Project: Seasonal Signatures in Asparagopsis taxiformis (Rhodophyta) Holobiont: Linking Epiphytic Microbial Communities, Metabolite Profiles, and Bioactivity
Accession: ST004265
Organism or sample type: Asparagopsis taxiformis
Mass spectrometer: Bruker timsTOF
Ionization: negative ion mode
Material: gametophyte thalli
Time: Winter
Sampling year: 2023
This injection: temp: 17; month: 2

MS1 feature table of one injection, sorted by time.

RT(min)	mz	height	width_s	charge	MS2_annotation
9.68	395.317	3.7e3	6	-
9.73	295.265	1.2e5	7	1
9.73	804.502	3.5e3	71	-
9.77	548.430	4.8e3	7	-
9.82	369.301	3.3e4	8	1
9.88	339.327	8.7e3	10	-
9.88	473.283	4.6e3	12	-
9.91	658.278	4.2e4	11	1
9.91	417.323	4.1e4	9	1
9.91	672.294	1.7e4	11	1
9.91	403.307	1.6e4	9	-
9.91	612.274	3.7e3	11	-
9.94	283.265	3.5e6	9	1
9.94	613.561	5.7e4	7	1
9.94	924.574	1.1e4	7	1
9.94	496.283	1.1e4	16	1
9.94	351.252	8.6e3	7	-
9.94	556.302	7.9e3	14	1
9.94	332.297	6.3e3	14	-
9.94	405.038	6.0e3	14	-
9.94	840.479	4.8e3	56	-
9.94	536.296	3.5e3	16	-
9.97	686.309	4.3e5	14	1
9.97	700.325	1.5e5	14	1	C35H45F3N7O3S-
9.97	312.291	3.0e4	18	-
9.97	516.289	2.6e4	14	1
9.97	640.304	2.1e4	14	1
9.97	676.280	1.7e4	13	1
9.97	476.277	1.0e4	16	1
9.97	391.022	9.9e3	14	-
9.97	757.657	7.8e3	7	1
9.97	680.319	6.7e3	16	1
9.97	666.304	6.4e3	16	1
9.97	341.224	5.4e3	7	-
9.97	365.266	4.6e3	49	-
9.97	649.386	3.9e3	9	-
9.97	305.004	3.9e3	14	-
10.03	365.343	8.5e3	12	1
10.06	353.216	4.6e3	15	-
10.09	441.263	5.2e3	57	1
10.09	479.375	3.6e3	22	-
10.12	239.061	6.2e3	9	-
10.15	445.369	1.5e5	11	1	C29H49O3-
10.15	313.079	5.2e3	7	-
10.15	165.041	3.6e3	9	-
10.15	477.359	3.5e3	11	-
10.18	545.459	1.7e4	7	-
10.18	507.406	1.0e4	6	-
10.21	451.294	9.4e3	112	-
10.21	134.895	3.7e3	96	-
10.24	720.295	6.2e3	9	-
10.24	405.287	5.5e3	74	1
10.27	309.281	3.6e4	11	1
10.27	124.924	9.5e3	9	-
10.27	216.833	9.0e3	109	-
10.27	126.922	8.9e3	9	-
10.33	311.296	9.3e3	7	-
10.36	389.310	1.4e5	79	1
10.36	697.408	8.2e3	16	1
10.36	977.643	5.2e3	16	1
10.36	214.835	4.9e3	62	-
10.36	963.627	4.8e3	15	1
10.39	375.294	8.5e4	70	1
10.39	459.328	8.2e3	7	1
10.39	367.232	5.2e3	15	-
10.42	367.359	3.6e4	15	1
10.42	218.831	4.3e3	116	-
10.45	832.325	4.6e3	33	1
10.49	686.309	1.7e5	13	1
10.49	700.325	6.6e4	15	1
10.49	112.986	2.1e4	110	-
10.49	297.281	1.4e4	9	-
10.49	516.288	9.1e3	18	1
10.49	377.296	5.4e3	68	-
10.49	476.276	4.5e3	15	-
10.49	391.022	4.4e3	15	-
10.52	676.278	1.2e4	35	-
10.52	393.374	1.1e4	15	1
10.52	522.393	9.6e3	100	-
10.52	678.278	4.1e3	17	1
10.54	602.517	5.4e3	15	1
10.54	648.522	3.5e3	15	1
10.58	329.289	1.1e5	51	1
10.58	818.309	4.2e3	33	1
10.61	668.319	1.3e4	11	1
10.61	759.527	9.5e3	9	1
10.61	682.334	5.6e3	11	-
10.61	669.411	4.4e3	9	-
10.61	735.482	4.0e3	9	-
10.61	830.497	3.6e3	15	-
10.64	570.511	1.6e4	13	1
10.64	745.511	9.3e3	9	1
10.64	606.488	8.8e3	13	1
10.64	417.341	6.0e3	63	1
10.64	616.516	5.7e3	13	-
10.64	727.418	3.5e3	11	-
10.70	182.989	4.3e3	196	-
10.70	824.559	4.2e3	32	1
10.73	695.428	1.3e4	9	1
10.73	326.271	1.2e4	9	1
10.73	943.140	8.1e3	11	1
10.73	941.141	5.2e3	11	-
10.73	549.384	4.2e3	71	-
10.73	282.281	4.1e3	15	-
10.73	740.642	3.8e3	36	-
10.73	299.045	3.6e3	76	-
10.73	726.261	3.6e3	13	-
10.76	718.316	1.3e6	18	1
10.76	473.386	2.5e5	64	1
10.76	533.407	1.5e5	57	1
10.76	701.595	8.0e4	48	1
10.76	423.028	6.3e4	18	1
10.76	533.353	6.0e4	47	1
10.76	587.340	3.8e4	47	1
10.76	653.460	2.5e4	41	1
10.76	453.272	1.6e4	55	-
10.76	611.330	9.6e3	47	1
10.76	821.647	8.7e3	40	-
10.76	578.270	8.4e3	33	-
10.76	827.590	8.2e3	34	1
10.76	569.330	7.9e3	40	1
10.76	562.485	7.1e3	9	1
10.76	643.576	6.0e3	40	-
10.76	729.627	5.9e3	43	-
10.76	707.490	5.5e3	13	1
10.76	608.489	4.7e3	17	1
10.76	525.311	4.2e3	68	1
10.76	598.462	4.2e3	9	-
10.76	838.574	4.0e3	31	1
10.76	515.282	3.5e3	51	-
10.79	704.300	1.1e6	33	1
10.79	312.292	3.7e5	20	1
10.79	694.272	2.4e5	18	1
10.79	509.363	2.1e5	44	1
10.79	678.553	4.1e4	40	-
10.79	409.012	2.4e4	34	1
10.79	551.364	2.2e4	45	1
10.79	598.276	2.2e4	31	1
10.79	593.375	2.1e4	52	1
10.79	680.551	1.8e4	41	-
10.79	815.590	1.7e4	34	1
10.79	658.293	1.2e4	33	1
10.79	677.450	9.8e3	42	1
10.79	162.983	8.7e3	7	-
10.79	638.289	7.9e3	16	1
10.79	841.605	7.9e3	27	1
10.79	705.581	7.7e3	40	1
10.79	721.503	7.2e3	15	1
10.79	597.369	6.8e3	43	-
10.79	656.460	6.1e3	42	-
10.79	537.394	4.3e3	44	1
10.83	771.527	2.1e4	9	1
10.83	801.574	2.0e4	35	1
10.83	785.543	1.6e4	9	1
10.83	713.438	1.5e4	7	1
10.83	791.545	6.6e3	37	-
10.83	761.499	5.7e3	9	1
10.83	536.409	5.4e3	62	-
10.83	718.598	5.3e3	37	2
10.83	732.593	4.3e3	38	-
10.83	727.629	3.9e3	38	1
10.83	725.521	3.6e3	7	-
10.86	641.574	3.0e4	46	1
10.86	550.485	9.9e3	11	1
10.86	696.616	9.3e3	32	1
10.86	663.489	6.8e3	88	1
10.86	586.462	6.5e3	9	1
10.86	596.490	5.3e3	9	-
10.86	732.332	3.5e3	23	-
10.89	336.328	1.6e5	7	1
10.89	617.483	7.7e4	76	1
10.89	785.670	2.7e4	60	1
10.89	396.349	1.5e4	7	-
10.89	680.621	1.0e4	36	1
10.89	761.579	6.3e3	63	1
10.89	172.958	5.7e3	32	-
10.89	382.333	5.2e3	5	-
10.89	232.925	4.7e3	9	-
10.89	746.348	3.5e3	22	-
10.91	654.303	3.1e4	9	1
10.91	484.306	2.2e4	9	1
10.94	519.391	2.9e5	98	1
10.94	462.360	8.1e4	7	1
10.94	535.408	2.0e4	58	-
10.94	716.601	8.4e3	44	1
10.97	657.415	9.8e3	7	-
10.97	831.676	8.8e3	73	1
10.97	291.161	8.3e3	5	-
10.97	172.843	6.6e3	70	-
10.97	621.438	5.3e3	9	-
10.97	667.444	4.2e3	7	-
10.97	307.196	3.9e3	83	-
10.97	320.999	3.7e3	12	-
10.97	659.413	3.5e3	9	-
11.00	449.295	4.4e4	104	1
11.00	239.078	3.4e4	73	1
11.00	380.715	9.9e3	42	-
11.00	161.101	5.2e3	55	-
11.00	141.017	3.9e3	23	-
11.00	221.068	3.6e3	53	-
